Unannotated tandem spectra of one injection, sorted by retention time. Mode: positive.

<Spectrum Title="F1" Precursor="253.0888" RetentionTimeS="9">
<Mz>59.0624 114.9529 116.9676 134.9788 152.9883 195.0359 253.0914</Mz>
<h>35 3 70 5 3 100 11</h>
</Spectrum>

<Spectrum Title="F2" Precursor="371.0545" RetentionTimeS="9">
<Mz>59.0618 116.9679 118.9845 148.8912 195.0385 268.2569 268.2748 310.9934 329.0232 371.0591</Mz>
<h>41 45 7 6 97 21 14 15 24 100</h>
</Spectrum>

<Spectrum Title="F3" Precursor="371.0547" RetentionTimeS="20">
<Mz>59.0600 116.9621 129.0536 195.0265 268.2512 268.9439 310.9818 328.9952 353.0418 354.2076</Mz>
<h>8 44 17 100 57 13 14 31 8 26</h>
</Spectrum>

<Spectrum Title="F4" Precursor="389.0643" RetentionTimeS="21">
<Mz>71.0383 88.0640 116.9683 177.0430 195.0359 230.0487 283.0505 336.0528 371.0581 389.0630</Mz>
<h>8 9 7 100 25 9 31 12 4 4</h>
</Spectrum>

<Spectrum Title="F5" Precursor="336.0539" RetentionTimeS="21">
<Mz>71.0349 88.0593 105.0855 141.0617 177.0351 230.0380 283.0393</Mz>
<h>15 10 3 2 100 8 7</h>
</Spectrum>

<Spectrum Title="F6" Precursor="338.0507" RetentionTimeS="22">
<Mz>71.0375 88.0643 105.0883 177.0434 179.0405 194.0721 230.0454 232.0440 283.0497 285.0457</Mz>
<h>13 15 3 100 80 3 4 4 4 11</h>
</Spectrum>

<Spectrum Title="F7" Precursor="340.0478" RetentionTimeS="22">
<Mz>71.0389 73.0344 88.0645 90.0620 177.0434 179.0406 181.0378 232.0436 234.0398 287.0414</Mz>
<h>14 7 12 6 35 100 35 6 7 8</h>
</Spectrum>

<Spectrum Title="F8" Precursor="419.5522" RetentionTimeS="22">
<Mz>149.0257 177.0433 179.0371 179.0443 285.0488 287.0342 338.0487 340.0490 341.0103 393.0446</Mz>
<h>19 16 17 23 20 38 100 47 18 25</h>
</Spectrum>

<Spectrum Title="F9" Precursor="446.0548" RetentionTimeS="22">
<Mz>177.0423 179.0402 181.0378 285.0466 287.0471 336.0539 338.0549 340.0493 389.0533 429.2661</Mz>
<h>67 100 21 49 55 24 53 60 13 16</h>
</Spectrum>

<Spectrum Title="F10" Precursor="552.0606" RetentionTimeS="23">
<Mz>112.8976 114.8914 176.0272 208.0091 208.0188 262.7524 284.7976 294.8812 340.6859 453.8098</Mz>
<h>82 60 34 28 31 42 50 51 24 100</h>
</Spectrum>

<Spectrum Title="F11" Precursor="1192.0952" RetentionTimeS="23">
<Mz>234.9124 308.8507 310.8471 332.8900 512.8728 800.4039 1094.3635 1143.5493 1161.9258 1192.0828</Mz>
<h>53 45 44 100 34 35 33 33 34 55</h>
</Spectrum>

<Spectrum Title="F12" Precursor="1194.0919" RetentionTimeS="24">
<Mz>136.9372 234.9175 310.8553 332.9016 998.3815 998.6265 1046.0535 1096.5216 1145.1129 1194.0886</Mz>
<h>32 100 34 34 52 26 35 36 28 33</h>
</Spectrum>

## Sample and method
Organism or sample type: Homo sapiens
Method: positive mode QTOF
Material: cultured liver cells
Strain: Huh-7
Title: Metabolomics Workbench ST000665 - GNPS - Nonalcoholic fatty liver disease (NAFLD) Studies
Accession: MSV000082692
